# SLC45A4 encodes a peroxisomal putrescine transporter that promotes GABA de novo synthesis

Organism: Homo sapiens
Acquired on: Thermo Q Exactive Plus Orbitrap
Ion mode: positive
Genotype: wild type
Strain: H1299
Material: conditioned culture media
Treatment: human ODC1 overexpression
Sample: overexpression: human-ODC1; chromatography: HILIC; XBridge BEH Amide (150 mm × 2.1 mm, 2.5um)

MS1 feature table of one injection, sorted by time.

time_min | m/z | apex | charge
1.68 | 555.314 | 5.5e4 | -
1.68 | 517.850 | 5.3e4 | -
1.69 | 668.822 | 2.6e5 | -
1.69 | 685.849 | 2.1e5 | -
1.69 | 930.709 | 7.7e4 | -
1.69 | 630.934 | 7.0e4 | -
1.69 | 572.372 | 6.4e4 | -
1.69 | 611.939 | 6.2e4 | -
1.69 | 555.326 | 5.8e4 | -
1.69 | 73.029 | 5.6e4 | -
1.69 | 75.101 | 5.5e4 | -
1.69 | 126.067 | 5.2e4 | -
1.69 | 120.056 | 4.8e4 | -
1.69 | 647.459 | 4.8e4 | -
1.69 | 402.211 | 4.7e4 | -
1.70 | 420.279 | 1.7e5 | -
1.70 | 587.966 | 8.4e4 | -
1.70 | 592.940 | 8.0e4 | -
1.70 | 419.844 | 6.4e4 | -
1.70 | 567.909 | 5.5e4 | -
1.70 | 610.964 | 5.4e4 | -
1.70 | 590.938 | 5.4e4 | -
1.70 | 513.897 | 5.2e4 | -
1.70 | 495.886 | 4.9e4 | -
1.71 | 570.905 | 8.0e4 | -
1.71 | 686.851 | 5.1e4 | -
1.71 | 507.889 | 5.1e4 | -
1.71 | 608.385 | 5.0e4 | -
1.71 | 669.824 | 5.6e4 | -
1.71 | 575.940 | 5.5e4 | -
1.72 | 366.140 | 5.7e4 | -
1.72 | 554.500 | 5.0e4 | -
1.72 | 241.148 | 4.9e4 | -
1.74 | 94.066 | 4.8e4 | -
1.76 | 302.196 | 6.8e4 | -
1.76 | 526.432 | 6.7e4 | -
1.76 | 107.071 | 5.7e4 | -
1.76 | 144.102 | 5.3e4 | -
1.76 | 568.896 | 4.9e4 | -
1.76 | 468.390 | 4.5e4 | -
1.76 | 550.629 | 4.5e4 | -
1.76 | 586.932 | 2.7e5 | -
1.76 | 583.896 | 2.0e5 | -
1.76 | 616.917 | 1.7e5 | -
1.76 | 583.932 | 1.4e5 | 1
1.76 | 523.863 | 1.3e5 | -
1.76 | 631.965 | 1.2e5 | -
1.76 | 529.922 | 8.6e4 | -
1.76 | 572.360 | 8.3e4 | -
1.76 | 589.892 | 8.0e4 | -
1.76 | 493.873 | 7.2e4 | -
1.76 | 669.824 | 6.7e4 | -
1.76 | 435.847 | 6.2e4 | -
1.76 | 599.853 | 6.0e4 | -
1.76 | 666.827 | 6.0e4 | -
1.76 | 298.186 | 5.9e4 | -
1.76 | 193.108 | 5.8e4 | -
1.76 | 241.148 | 5.8e4 | -
1.76 | 607.862 | 5.4e4 | -
1.76 | 638.926 | 5.2e4 | -
1.76 | 630.933 | 4.8e4 | -
1.77 | 657.944 | 2.8e5 | 1
1.77 | 600.922 | 2.5e5 | -
1.77 | 256.014 | 2.4e5 | -
1.77 | 533.888 | 2.3e5 | 1
1.77 | 509.885 | 2.0e5 | -
1.77 | 596.916 | 1.9e5 | -
1.77 | 564.890 | 1.4e5 | -
1.77 | 476.864 | 1.1e5 | -
1.77 | 635.856 | 1.1e5 | -
1.77 | 636.909 | 1.1e5 | -
1.77 | 510.901 | 1.0e5 | -
1.77 | 555.316 | 9.4e4 | -
1.77 | 304.903 | 9.3e4 | -
1.77 | 582.899 | 8.6e4 | -
1.77 | 828.677 | 8.5e4 | -
1.77 | 655.949 | 6.8e4 | -
1.77 | 575.876 | 6.6e4 | -
1.77 | 568.921 | 6.2e4 | -
1.77 | 386.906 | 6.1e4 | -
1.77 | 656.948 | 5.7e4 | -
1.77 | 301.056 | 5.7e4 | -
1.77 | 419.845 | 5.3e4 | -
1.77 | 590.939 | 5.3e4 | -
1.77 | 197.122 | 5.2e4 | -
1.77 | 146.081 | 4.7e4 | -
1.77 | 243.003 | 4.5e4 | -
1.77 | 476.870 | 9.0e4 | -
1.77 | 810.162 | 6.9e4 | -
1.77 | 266.175 | 6.6e4 | -
1.77 | 611.946 | 5.9e4 | -
1.77 | 495.886 | 5.9e4 | -
1.77 | 517.851 | 5.8e4 | -
1.77 | 247.227 | 5.4e4 | -
1.77 | 119.086 | 5.4e4 | -
1.78 | 345.931 | 9.6e4 | -
1.78 | 360.363 | 4.9e4 | -
1.79 | 336.311 | 5.1e4 | -
1.80 | 205.144 | 5.6e4 | -
1.80 | 283.175 | 5.5e4 | -
